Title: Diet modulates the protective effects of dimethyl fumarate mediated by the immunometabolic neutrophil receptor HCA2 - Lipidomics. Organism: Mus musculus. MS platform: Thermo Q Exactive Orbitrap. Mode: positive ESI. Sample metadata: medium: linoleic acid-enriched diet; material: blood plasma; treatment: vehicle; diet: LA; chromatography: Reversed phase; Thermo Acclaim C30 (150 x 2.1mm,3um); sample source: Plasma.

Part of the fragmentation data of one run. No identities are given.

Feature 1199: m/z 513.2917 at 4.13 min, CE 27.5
msms = [(91.949,27),(91.954,26),(107.929,14),(146.982,45),(226.054,14),(367.320,15),(513.297,100)]

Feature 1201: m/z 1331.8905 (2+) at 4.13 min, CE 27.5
msms = [(217.703,7),(299.135,9),(337.732,9),(392.550,9),(442.161,10),(487.282,82),(492.918,10),(546.356,100),(547.358,12)]

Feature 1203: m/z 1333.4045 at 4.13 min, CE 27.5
msms = [(104.107,100),(108.128,18),(138.026,18),(162.917,16),(487.278,44),(759.421,20),(948.977,26),(1310.032,22)]

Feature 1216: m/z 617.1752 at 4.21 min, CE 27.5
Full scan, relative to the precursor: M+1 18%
msms = [(86.097,7),(91.950,8),(104.108,2),(121.156,2),(146.982,12),(184.074,100),(412.350,5),(558.174,3),(617.180,31)]

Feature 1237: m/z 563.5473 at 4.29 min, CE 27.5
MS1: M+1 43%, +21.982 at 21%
msms = [(55.978,24),(79.934,29),(91.949,50),(91.954,48),(104.107,100),(110.139,29),(184.075,44),(203.205,29),(276.220,33)]

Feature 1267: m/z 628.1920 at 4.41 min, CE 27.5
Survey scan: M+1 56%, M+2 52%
msms = [(91.948,34),(91.954,41),(104.107,100),(313.371,14),(347.247,14),(353.712,15),(501.298,53),(560.372,19)]

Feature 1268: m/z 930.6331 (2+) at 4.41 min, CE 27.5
msms = [(133.086,88),(309.281,100),(323.258,27),(374.242,31),(473.886,29),(546.358,36),(1126.216,30),(1281.650,41),(1623.487,36),(1641.858,33)]

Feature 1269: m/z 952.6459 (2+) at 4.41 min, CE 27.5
msms = [(133.086,35),(309.280,100),(320.556,18),(323.259,16),(558.820,20),(725.991,19),(814.736,20),(897.137,20),(1648.764,22),(1746.673,23)]

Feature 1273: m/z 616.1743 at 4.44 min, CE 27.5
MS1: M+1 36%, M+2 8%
msms = [(82.066,7),(89.060,7),(91.952,23),(298.827,8),(344.687,9),(347.897,10),(557.165,24),(616.180,100)]

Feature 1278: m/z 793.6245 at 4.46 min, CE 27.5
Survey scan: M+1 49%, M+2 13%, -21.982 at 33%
msms = [(75.108,32),(81.019,73),(89.060,100),(91.949,63),(91.955,52),(133.086,54),(221.176,32),(250.180,96),(327.381,38),(522.850,33)]

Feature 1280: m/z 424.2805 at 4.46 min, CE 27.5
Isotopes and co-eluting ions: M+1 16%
msms = [(58.066,100),(91.953,41),(228.225,22)]

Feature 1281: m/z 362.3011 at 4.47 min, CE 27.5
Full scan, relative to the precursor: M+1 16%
msms = [(91.950,10),(111.140,3),(243.126,3),(344.260,3),(362.304,100)]

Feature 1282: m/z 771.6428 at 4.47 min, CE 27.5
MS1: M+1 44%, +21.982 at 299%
msms = [(77.090,31),(89.060,100),(91.949,44),(91.954,40),(133.086,59),(175.163,38),(183.167,37),(199.784,36),(416.994,40),(622.273,41)]

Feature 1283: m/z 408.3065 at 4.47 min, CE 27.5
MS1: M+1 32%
msms = [(55.893,17),(62.042,17),(78.014,20),(81.019,100),(91.950,68),(91.955,21),(136.073,29),(250.178,48),(300.059,21)]

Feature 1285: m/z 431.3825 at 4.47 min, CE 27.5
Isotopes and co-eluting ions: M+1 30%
msms = [(56.999,67),(64.000,67),(315.952,88),(345.986,100),(364.835,86)]

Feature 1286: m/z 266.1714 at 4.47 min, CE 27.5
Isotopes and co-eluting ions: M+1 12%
msms = [(71.021,3),(91.954,8),(112.909,3),(220.169,8),(266.174,100)]

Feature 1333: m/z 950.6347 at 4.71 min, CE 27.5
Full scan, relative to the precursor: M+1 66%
msms = [(87.044,3),(89.060,11),(91.951,5),(133.086,5),(203.107,6),(221.118,3),(239.151,2),(259.170,100),(267.122,3),(309.279,6)]

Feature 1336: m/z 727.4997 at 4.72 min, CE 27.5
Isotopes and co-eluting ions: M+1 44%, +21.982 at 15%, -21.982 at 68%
msms = [(89.060,7),(91.950,7),(197.776,4),(222.058,4),(229.195,5),(305.368,5),(346.336,7),(448.283,23),(466.293,100),(509.335,22)]

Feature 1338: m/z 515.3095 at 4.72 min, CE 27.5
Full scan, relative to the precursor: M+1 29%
msms = [(71.024,20),(91.950,78),(146.982,93),(196.008,23),(239.815,24),(260.308,26),(437.293,27),(441.857,23),(515.312,100)]

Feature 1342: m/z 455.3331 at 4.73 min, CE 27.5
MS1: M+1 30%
msms = [(50.592,4),(55.140,3),(55.421,3),(66.159,3),(91.949,9),(91.955,5),(133.317,3),(140.670,3),(178.470,3),(455.335,100)]

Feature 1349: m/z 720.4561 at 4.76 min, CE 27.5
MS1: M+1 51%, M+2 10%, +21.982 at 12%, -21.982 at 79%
msms = [(51.027,6),(89.060,4),(91.953,5),(120.967,5),(184.074,24),(339.292,10),(441.239,21),(459.250,100),(502.292,14),(652.388,5)]

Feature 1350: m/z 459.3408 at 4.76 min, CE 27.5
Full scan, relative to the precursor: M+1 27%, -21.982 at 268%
msms = [(51.038,5),(91.953,22),(97.971,3),(186.093,4),(236.993,4),(304.013,4),(320.296,4),(328.050,4),(445.197,4),(459.343,100)]

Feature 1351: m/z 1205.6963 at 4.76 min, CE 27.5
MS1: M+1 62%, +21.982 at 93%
msms = [(91.949,32),(91.955,28),(126.056,33),(138.055,25),(144.067,38),(168.067,25),(186.077,91),(204.087,100),(366.140,27)]

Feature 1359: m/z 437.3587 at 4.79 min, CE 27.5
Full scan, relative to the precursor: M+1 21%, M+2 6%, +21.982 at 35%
msms = [(91.949,3),(91.954,2),(132.131,1),(163.794,1),(210.188,1),(250.157,1),(303.771,1),(437.362,100)]

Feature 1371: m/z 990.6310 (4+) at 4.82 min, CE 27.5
msms = [(303.659,17),(309.279,100),(310.284,28),(569.627,19),(779.174,24),(1086.062,23),(1613.243,27),(2663.282,27),(2712.500,25),(3315.402,31)]

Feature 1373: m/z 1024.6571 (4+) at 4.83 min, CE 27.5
msms = [(307.264,18),(309.279,100),(310.283,21),(426.717,19),(488.535,18),(508.037,21),(711.829,20),(1082.949,19),(1128.015,18),(2950.781,22)]

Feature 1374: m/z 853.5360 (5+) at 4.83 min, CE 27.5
msms = [(309.279,100),(310.284,24),(323.173,12),(335.942,14),(493.680,13),(847.736,14),(3159.998,21),(3593.835,26)]

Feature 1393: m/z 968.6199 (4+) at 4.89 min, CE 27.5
msms = [(276.989,19),(309.280,100),(377.260,21),(425.886,23),(624.118,24),(836.923,24),(2127.893,31)]

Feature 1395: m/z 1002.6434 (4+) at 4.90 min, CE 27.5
msms = [(307.266,13),(309.280,100),(310.284,21),(327.205,11),(534.053,11),(1078.597,11),(1817.300,14),(2337.330,12),(3399.317,15),(3832.254,15)]

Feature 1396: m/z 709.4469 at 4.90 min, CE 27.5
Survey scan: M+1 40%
msms = [(89.060,31),(91.952,100),(184.074,34),(345.690,24),(458.395,75),(507.843,32),(507.908,28),(508.126,24),(582.389,65),(621.548,22)]

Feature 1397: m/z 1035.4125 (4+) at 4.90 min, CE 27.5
msms = [(309.280,100),(329.359,14),(354.639,18),(472.794,18),(475.227,19),(1146.647,25),(1289.302,25),(2907.750,25),(3500.094,28)]

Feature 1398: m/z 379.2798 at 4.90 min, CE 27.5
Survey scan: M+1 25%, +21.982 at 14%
msms = [(66.065,17),(85.055,22),(91.949,100),(148.897,21),(185.156,27),(379.283,71)]

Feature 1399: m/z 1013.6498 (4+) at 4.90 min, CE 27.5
msms = [(309.279,100),(310.284,28),(472.657,14),(507.959,16),(846.753,19),(1554.981,17),(1580.241,18),(1590.011,17),(1704.719,18),(3605.382,19)]

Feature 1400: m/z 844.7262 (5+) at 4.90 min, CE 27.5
msms = [(307.264,14),(309.279,100),(310.284,17),(370.633,9),(965.336,12),(1193.716,11),(2678.646,13)]

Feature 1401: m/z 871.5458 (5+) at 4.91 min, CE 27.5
msms = [(307.265,9),(309.279,100),(309.309,9),(310.285,22),(539.848,9),(580.912,9),(1155.458,11),(1334.415,11)]

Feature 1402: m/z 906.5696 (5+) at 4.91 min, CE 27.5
msms = [(310.283,100),(546.340,61),(574.773,60),(644.425,74),(681.954,80),(2577.946,92)]

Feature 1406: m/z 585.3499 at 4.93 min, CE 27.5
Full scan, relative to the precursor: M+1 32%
msms = [(75.050,30),(91.954,94),(146.983,100),(251.147,30),(366.806,32),(394.858,32),(417.332,32),(483.848,37),(508.107,47),(508.188,34)]

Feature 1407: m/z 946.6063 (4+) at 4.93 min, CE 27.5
msms = [(309.279,100),(507.959,16),(1171.452,20),(1319.914,18),(1392.123,15),(2371.199,18),(2411.066,15),(2783.901,17),(3461.461,24),(3550.236,18)]

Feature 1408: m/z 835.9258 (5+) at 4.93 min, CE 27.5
msms = [(309.279,100),(310.283,16),(313.769,13),(508.029,16),(1007.247,18),(1595.905,19),(2048.343,15),(2214.922,20),(3805.121,23),(4075.415,17)]

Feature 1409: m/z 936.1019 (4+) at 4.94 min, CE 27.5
msms = [(307.266,23),(309.279,100),(310.283,30),(490.712,15),(736.439,17),(1332.423,20),(1537.173,21),(2203.260,21),(2552.045,19),(3614.152,22)]

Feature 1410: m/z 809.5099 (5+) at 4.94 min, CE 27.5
msms = [(283.265,25),(309.280,100),(468.253,20),(500.147,21),(779.831,25),(2605.845,26)]

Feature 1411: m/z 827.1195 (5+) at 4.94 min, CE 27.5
msms = [(283.264,16),(309.279,100),(310.282,26),(508.037,14),(669.979,12),(920.036,14),(934.375,12),(1250.012,12),(1341.415,15),(1595.968,13)]

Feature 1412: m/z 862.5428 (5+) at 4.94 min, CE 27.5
msms = [(309.280,100),(310.283,26),(415.262,10),(508.061,14),(606.865,12),(754.930,14),(1642.773,15),(3412.844,15)]

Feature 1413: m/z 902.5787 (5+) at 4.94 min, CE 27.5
msms = [(309.280,100),(310.282,22),(485.867,10),(508.044,10),(635.005,9),(1442.091,12),(1900.995,11),(3095.644,14)]

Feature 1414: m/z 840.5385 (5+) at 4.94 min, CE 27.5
msms = [(309.279,100),(310.283,25),(415.254,9),(508.002,14),(556.202,10),(587.774,10),(2010.092,12),(2801.546,13),(3103.966,14),(3191.736,16)]

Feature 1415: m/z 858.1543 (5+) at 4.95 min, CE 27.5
msms = [(309.280,100),(310.282,26),(418.281,13),(1025.231,19)]

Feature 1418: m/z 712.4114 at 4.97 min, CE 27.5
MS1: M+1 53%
msms = [(89.060,44),(91.950,100),(146.982,100),(163.836,29),(234.086,37),(461.360,67),(644.425,51)]

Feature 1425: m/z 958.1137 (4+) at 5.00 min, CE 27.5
msms = [(307.265,17),(309.279,100),(310.284,9),(318.539,8),(480.668,8),(508.011,15),(525.668,9),(666.786,10),(702.778,9)]

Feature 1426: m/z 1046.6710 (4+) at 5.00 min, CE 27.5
msms = [(297.603,14),(309.279,100),(310.283,30),(508.051,19),(3463.160,18),(3957.786,21)]

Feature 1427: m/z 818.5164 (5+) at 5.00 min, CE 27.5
msms = [(307.264,13),(309.280,100),(310.284,27),(358.796,11),(508.056,18),(598.453,12),(721.373,15),(723.355,14),(1993.429,15),(2560.007,15)]

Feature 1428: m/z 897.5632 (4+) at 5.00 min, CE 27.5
msms = [(283.264,15),(289.688,12),(309.280,100),(310.285,19),(430.659,14),(574.193,13),(625.132,14),(838.772,15),(1745.771,18),(2464.619,17)]

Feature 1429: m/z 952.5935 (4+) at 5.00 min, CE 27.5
msms = [(283.265,23),(309.280,100),(310.282,34),(619.540,21),(958.286,16),(1004.763,18),(1030.210,23),(1141.069,19),(1470.388,23),(2911.023,21)]

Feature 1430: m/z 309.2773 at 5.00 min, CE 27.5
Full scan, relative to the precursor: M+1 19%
msms = [(89.928,18),(91.950,100),(91.956,38),(98.951,20),(177.165,22),(309.280,51)]

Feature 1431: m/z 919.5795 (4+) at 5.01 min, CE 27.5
msms = [(283.264,12),(309.279,100),(310.283,26),(344.115,10),(450.501,10),(487.573,11),(507.968,21),(714.930,13),(980.059,11),(1288.515,12)]

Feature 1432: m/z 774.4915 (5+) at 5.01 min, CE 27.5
msms = [(309.280,100),(310.282,17),(358.874,19),(410.605,17),(673.979,24),(772.526,22),(799.745,22)]

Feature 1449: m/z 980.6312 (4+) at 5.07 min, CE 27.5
msms = [(307.263,12),(309.280,100),(310.282,19),(323.590,6),(327.204,6),(403.294,7),(431.078,7),(734.346,7),(776.451,8),(916.321,7)]

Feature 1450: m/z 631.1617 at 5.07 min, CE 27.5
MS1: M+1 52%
msms = [(91.949,21),(91.955,24),(142.939,40),(164.922,68),(262.887,34),(495.571,17),(544.156,35),(558.136,17),(603.170,97),(631.166,100)]

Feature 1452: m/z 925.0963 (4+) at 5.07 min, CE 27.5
msms = [(307.265,17),(309.280,100),(310.285,18),(320.799,9),(339.511,8),(507.916,11),(557.919,12),(890.538,12),(1053.825,14),(3487.372,15)]

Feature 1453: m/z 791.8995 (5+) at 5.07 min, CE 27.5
msms = [(309.280,100),(310.284,17),(311.684,14),(347.316,12),(423.285,12),(615.402,13),(627.499,13)]

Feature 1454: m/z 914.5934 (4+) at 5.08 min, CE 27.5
msms = [(291.268,8),(307.265,11),(309.279,100),(310.283,18),(372.095,7),(977.632,12),(1123.180,11),(2692.467,13),(2739.728,13),(3649.883,16)]

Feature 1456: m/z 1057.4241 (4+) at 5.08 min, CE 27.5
msms = [(309.278,100),(310.283,20),(558.992,21),(653.214,36),(1393.898,24),(1488.892,22),(2637.937,25),(3228.468,24)]

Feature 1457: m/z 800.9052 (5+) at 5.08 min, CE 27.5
msms = [(283.265,17),(309.279,100),(495.468,13),(507.980,13),(626.464,14),(996.091,14),(1232.174,16),(1710.274,16),(1757.476,20),(3477.274,17)]

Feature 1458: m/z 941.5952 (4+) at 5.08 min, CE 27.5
msms = [(283.264,12),(309.280,100),(310.284,16),(495.235,11),(694.186,11),(694.301,13),(753.789,12),(914.402,12),(2232.350,15),(2408.685,15)]

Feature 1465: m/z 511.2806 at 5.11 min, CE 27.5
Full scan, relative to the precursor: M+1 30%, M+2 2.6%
msms = [(91.948,7),(91.953,18),(104.107,7),(142.939,100),(193.237,6),(468.732,6)]

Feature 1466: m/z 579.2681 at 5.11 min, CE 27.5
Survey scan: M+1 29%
msms = [(85.041,6),(91.951,24),(101.956,7),(104.107,18),(126.134,6),(142.939,31),(142.949,6),(164.921,100),(184.074,29),(314.853,7)]

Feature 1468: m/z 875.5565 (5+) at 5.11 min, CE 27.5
msms = [(309.278,100),(310.283,17),(319.677,9),(722.890,11),(854.753,10),(880.714,13),(1186.745,12),(1241.001,13),(2657.531,15),(2996.438,14)]

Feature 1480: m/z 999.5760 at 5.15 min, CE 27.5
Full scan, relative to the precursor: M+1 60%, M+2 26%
msms = [(89.060,47),(91.953,29),(133.086,39),(164.921,64),(202.054,15),(262.888,100),(309.278,43),(362.945,15),(915.906,15),(985.135,16)]

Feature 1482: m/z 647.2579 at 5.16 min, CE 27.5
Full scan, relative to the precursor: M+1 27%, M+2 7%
msms = [(91.952,19),(142.939,32),(164.921,100),(184.074,25),(185.077,8),(232.909,46),(507.719,6),(507.844,6),(507.922,7),(508.009,6)]

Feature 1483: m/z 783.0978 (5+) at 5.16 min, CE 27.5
msms = [(309.280,100),(310.282,23),(520.842,16),(555.180,15),(701.861,17),(903.492,20),(1247.876,20),(1587.979,22),(1946.883,25),(2241.141,22)]

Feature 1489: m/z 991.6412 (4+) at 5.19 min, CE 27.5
msms = [(283.176,9),(307.265,11),(309.280,100),(310.283,22),(327.204,8),(796.241,8),(1080.282,8),(1598.003,9),(1698.784,8),(2171.929,9)]

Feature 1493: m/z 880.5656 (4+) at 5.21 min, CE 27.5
msms = [(309.279,100),(310.281,16),(348.491,11),(610.999,12),(923.868,13),(1075.600,12),(1209.639,13)]

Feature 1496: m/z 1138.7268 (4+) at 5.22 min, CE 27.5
msms = [(350.234,66),(437.559,64),(507.956,100),(640.261,68),(869.976,86),(1232.963,88),(1613.669,90),(3545.163,87),(3967.655,98)]

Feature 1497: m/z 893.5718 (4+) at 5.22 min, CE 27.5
msms = [(283.263,9),(309.279,100),(310.283,21),(327.201,6),(336.155,7),(441.091,6),(515.146,6),(872.644,7),(996.852,9),(2310.536,9)]

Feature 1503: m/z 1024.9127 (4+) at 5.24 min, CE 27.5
msms = [(283.178,7),(309.280,100),(310.283,20),(321.947,7),(507.871,12),(519.245,8),(736.687,9),(744.612,8),(846.280,8),(3920.724,12)]

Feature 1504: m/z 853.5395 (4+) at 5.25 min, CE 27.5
msms = [(283.265,23),(309.279,100),(310.284,27),(476.205,11),(614.086,14),(706.819,14),(957.460,14),(2178.386,14),(2206.994,16),(3200.022,19)]

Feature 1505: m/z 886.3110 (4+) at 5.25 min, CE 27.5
msms = [(309.280,100),(310.284,17),(310.856,12),(329.674,13),(362.682,11),(384.717,12),(612.691,14),(681.235,15),(687.352,14),(1496.579,20)]

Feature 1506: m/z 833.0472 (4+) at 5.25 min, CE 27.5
msms = [(307.265,9),(309.279,100),(310.283,22),(396.408,6),(545.672,6),(674.641,9),(1211.762,7),(1249.400,7),(1398.400,7),(2582.301,8)]

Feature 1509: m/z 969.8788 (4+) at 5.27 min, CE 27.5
msms = [(283.179,5),(307.264,6),(309.279,100),(310.283,22),(371.228,8),(415.253,6),(480.690,5),(549.923,6),(801.072,6),(3095.197,8)]

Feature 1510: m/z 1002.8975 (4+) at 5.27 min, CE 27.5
msms = [(280.465,5),(309.279,100),(310.283,17),(311.290,5),(448.266,6),(1527.570,7),(1593.079,8),(1804.140,7),(2204.557,8),(3271.550,7)]

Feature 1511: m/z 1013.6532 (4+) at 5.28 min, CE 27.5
msms = [(307.263,7),(309.279,100),(310.283,29),(327.201,11),(327.564,6),(385.227,7),(1355.368,9),(1561.457,9),(2702.480,9),(2942.849,9)]

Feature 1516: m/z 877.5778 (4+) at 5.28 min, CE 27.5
msms = [(307.262,9),(309.279,100),(310.283,22),(459.290,5),(1099.602,6),(1599.593,9),(2475.630,8),(2854.966,8),(2871.959,8),(2899.372,10)]

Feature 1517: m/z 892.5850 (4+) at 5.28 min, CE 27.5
msms = [(307.265,14),(309.279,100),(310.284,14),(508.057,10),(569.746,10),(577.371,10),(627.584,10),(727.952,11),(1526.570,12),(2878.987,12)]

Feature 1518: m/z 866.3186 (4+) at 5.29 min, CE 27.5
msms = [(257.995,6),(273.745,6),(309.280,100),(310.281,10),(343.215,7),(359.509,7),(393.291,7),(600.956,8),(1600.805,10),(2452.732,10)]

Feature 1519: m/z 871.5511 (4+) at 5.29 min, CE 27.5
msms = [(265.613,5),(283.264,15),(309.279,100),(310.283,28),(472.423,7),(523.531,7),(669.854,8),(1072.061,9),(2865.697,10),(3088.540,12)]

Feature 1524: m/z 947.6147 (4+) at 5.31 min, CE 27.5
msms = [(283.179,6),(307.263,8),(309.280,100),(310.283,26),(415.256,7),(421.121,6),(508.050,9),(969.177,7),(1590.416,9),(2407.979,9)]

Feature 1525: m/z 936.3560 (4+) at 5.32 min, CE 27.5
msms = [(309.280,100),(310.284,14),(415.178,9),(471.245,9),(527.306,7),(528.308,10),(676.366,8),(2693.471,8),(2702.475,7),(3634.127,8)]

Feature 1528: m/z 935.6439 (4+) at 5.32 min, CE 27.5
msms = [(309.280,100),(415.174,43),(416.180,27),(471.243,29),(472.245,28),(527.304,29),(528.307,58),(582.246,32),(638.306,26),(676.359,24)]

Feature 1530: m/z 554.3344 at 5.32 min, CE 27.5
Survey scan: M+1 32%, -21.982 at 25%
msms = [(70.035,16),(91.949,74),(124.938,42),(142.939,47),(163.991,17),(185.991,100),(507.894,40),(507.986,23),(554.334,68)]

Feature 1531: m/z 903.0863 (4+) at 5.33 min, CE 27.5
msms = [(309.280,100),(310.282,16),(574.187,9),(602.230,9),(811.919,10),(821.669,11),(1023.219,11),(1598.448,11),(2617.842,16),(2976.817,13)]

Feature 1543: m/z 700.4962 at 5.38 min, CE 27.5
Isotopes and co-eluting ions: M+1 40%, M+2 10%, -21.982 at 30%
msms = [(53.972,3),(91.954,12),(184.075,15),(223.790,5),(258.720,4),(341.308,15),(360.175,5),(499.856,5),(700.501,100)]

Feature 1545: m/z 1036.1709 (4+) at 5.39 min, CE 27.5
msms = [(309.280,100),(310.283,13),(501.401,7),(507.920,8),(3189.576,10),(3621.175,10)]

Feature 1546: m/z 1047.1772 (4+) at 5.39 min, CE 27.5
msms = [(309.280,100),(310.283,20),(819.539,10),(1099.007,10),(1504.305,11),(2197.900,12),(2613.213,13),(3026.879,11),(3598.828,12),(4104.271,14)]

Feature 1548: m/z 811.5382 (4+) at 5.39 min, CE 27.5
msms = [(239.149,5),(307.265,6),(309.279,100),(310.283,20),(409.336,5),(481.041,6),(507.941,9),(684.693,6),(1571.938,7)]

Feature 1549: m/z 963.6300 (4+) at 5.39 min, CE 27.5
msms = [(270.978,10),(283.176,12),(283.265,35),(309.280,100),(310.282,18),(507.952,18),(554.270,15),(956.461,17),(1268.311,16),(1356.752,15)]

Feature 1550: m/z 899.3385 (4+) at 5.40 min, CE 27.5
msms = [(309.246,6),(309.280,100),(310.281,15),(322.957,7),(360.558,6),(410.471,6),(675.292,7),(1033.290,10),(1320.331,11),(3280.104,11)]

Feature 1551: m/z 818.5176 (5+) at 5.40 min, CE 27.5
msms = [(290.558,8),(309.280,100),(310.283,21),(329.142,9),(444.558,11),(2000.588,13),(3320.254,13),(3456.373,14),(3588.354,13)]

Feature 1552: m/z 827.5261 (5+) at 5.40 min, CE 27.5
msms = [(283.263,24),(284.267,12),(298.393,9),(309.280,100),(310.284,26),(369.178,9),(379.111,9),(399.322,11),(1597.281,20),(2912.225,15)]

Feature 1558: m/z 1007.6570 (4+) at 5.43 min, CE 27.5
msms = [(283.264,26),(309.279,100),(310.283,23),(403.261,15),(507.919,16),(592.542,15),(1065.564,20),(1531.068,18),(2849.321,19),(3440.235,21)]

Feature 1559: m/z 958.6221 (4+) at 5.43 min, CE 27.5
msms = [(308.071,3),(309.279,100),(310.036,3),(310.284,20),(333.947,3),(371.226,4),(527.742,4),(652.394,4),(683.736,4),(1594.705,4)]

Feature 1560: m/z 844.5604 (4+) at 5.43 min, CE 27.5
msms = [(283.176,7),(309.279,100),(309.310,9),(310.284,20),(661.483,12),(825.780,8),(844.548,22),(1553.128,8),(2352.398,9),(3031.196,10)]

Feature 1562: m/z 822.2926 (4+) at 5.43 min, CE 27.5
msms = [(239.151,6),(307.264,11),(309.280,100),(310.283,17),(450.384,7),(468.530,7),(506.636,9),(507.858,10),(550.014,9),(1698.307,11)]

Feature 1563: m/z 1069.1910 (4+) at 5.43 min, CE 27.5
msms = [(297.027,20),(309.279,100),(310.284,31),(346.062,22),(361.329,23),(598.747,26),(779.213,27),(858.370,27),(1132.819,28),(3297.404,37)]

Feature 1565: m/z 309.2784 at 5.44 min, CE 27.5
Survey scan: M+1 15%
msms = [(81.716,22),(91.951,100),(92.306,28),(95.530,23),(144.569,23),(165.427,23),(199.340,25),(242.558,30),(261.623,24),(309.279,42)]

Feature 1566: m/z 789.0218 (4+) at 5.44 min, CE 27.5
msms = [(247.244,8),(307.266,15),(309.280,100),(310.283,20),(448.305,8),(530.198,9),(702.678,9),(807.328,11),(1444.025,12),(2798.419,14)]

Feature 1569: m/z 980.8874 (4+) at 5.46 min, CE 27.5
msms = [(272.002,3),(283.176,4),(294.641,3),(307.262,3),(309.280,100),(310.284,23),(327.201,6),(354.484,3),(371.234,6),(395.213,3)]

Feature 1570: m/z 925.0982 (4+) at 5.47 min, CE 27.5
msms = [(283.177,5),(309.279,100),(310.284,22),(976.804,8),(2351.333,9),(2716.444,11)]

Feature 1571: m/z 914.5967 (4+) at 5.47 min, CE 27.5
msms = [(283.177,6),(283.265,7),(297.575,5),(307.264,6),(309.280,100),(310.284,22),(574.873,6),(1531.771,8),(1869.691,7),(2018.672,8)]

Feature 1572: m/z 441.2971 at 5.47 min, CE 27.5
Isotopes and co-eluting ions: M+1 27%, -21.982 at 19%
msms = [(52.049,9),(91.950,58),(237.008,13),(245.790,11),(389.812,14),(389.858,15),(441.298,100)]

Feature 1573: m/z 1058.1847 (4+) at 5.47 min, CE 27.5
msms = [(309.280,100),(310.282,22),(736.426,13),(1220.453,15),(2334.218,17),(2518.408,20),(2595.663,20)]

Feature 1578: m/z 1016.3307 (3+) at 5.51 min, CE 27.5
msms = [(281.703,14),(297.296,14),(303.690,15),(307.264,26),(309.280,100),(374.033,17),(518.007,18),(851.304,17),(1508.131,25),(2092.823,24)]

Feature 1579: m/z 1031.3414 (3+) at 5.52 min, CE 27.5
msms = [(245.082,12),(307.267,17),(309.279,100),(310.283,22),(364.743,15),(447.434,14),(486.419,15),(1141.220,19),(1429.626,18),(1440.728,20)]

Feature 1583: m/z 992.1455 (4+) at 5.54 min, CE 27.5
msms = [(283.177,7),(309.280,100),(310.283,20),(327.203,9),(415.255,4),(597.559,4),(1135.997,5),(1178.711,5),(1618.895,5),(1796.778,6)]

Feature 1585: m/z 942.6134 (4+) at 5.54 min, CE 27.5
msms = [(283.265,15),(309.280,100),(310.283,18),(402.688,12),(682.687,14),(767.445,14),(1267.542,15),(1942.287,16),(2208.324,17)]

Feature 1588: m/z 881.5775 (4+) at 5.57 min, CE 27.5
msms = [(309.280,100),(310.283,23),(556.599,12),(660.046,14),(747.060,12),(813.386,13),(879.581,14),(1086.460,13),(1131.003,13),(1543.051,14)]

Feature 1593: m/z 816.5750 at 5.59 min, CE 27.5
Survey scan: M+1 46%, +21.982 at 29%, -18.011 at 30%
msms = [(86.097,5),(89.060,9),(91.952,6),(133.087,6),(184.074,100),(220.220,3),(239.151,3),(309.280,5),(310.284,3),(317.874,3)]

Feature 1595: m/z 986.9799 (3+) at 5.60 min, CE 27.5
msms = [(307.263,23),(309.280,100),(310.284,16),(433.407,11),(453.802,10),(537.006,11),(601.803,11),(638.767,14),(788.785,12),(993.111,12)]

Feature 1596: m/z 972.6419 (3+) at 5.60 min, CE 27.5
msms = [(307.265,30),(309.247,17),(309.279,100),(310.284,20),(507.979,21),(682.010,17),(1349.047,16),(2219.961,20),(2230.808,17),(2889.274,17)]

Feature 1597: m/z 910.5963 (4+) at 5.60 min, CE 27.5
msms = [(309.280,100),(310.283,16),(344.937,7),(446.552,8),(476.565,9),(508.017,10),(642.057,9),(871.465,10),(1310.539,11),(1507.376,11)]
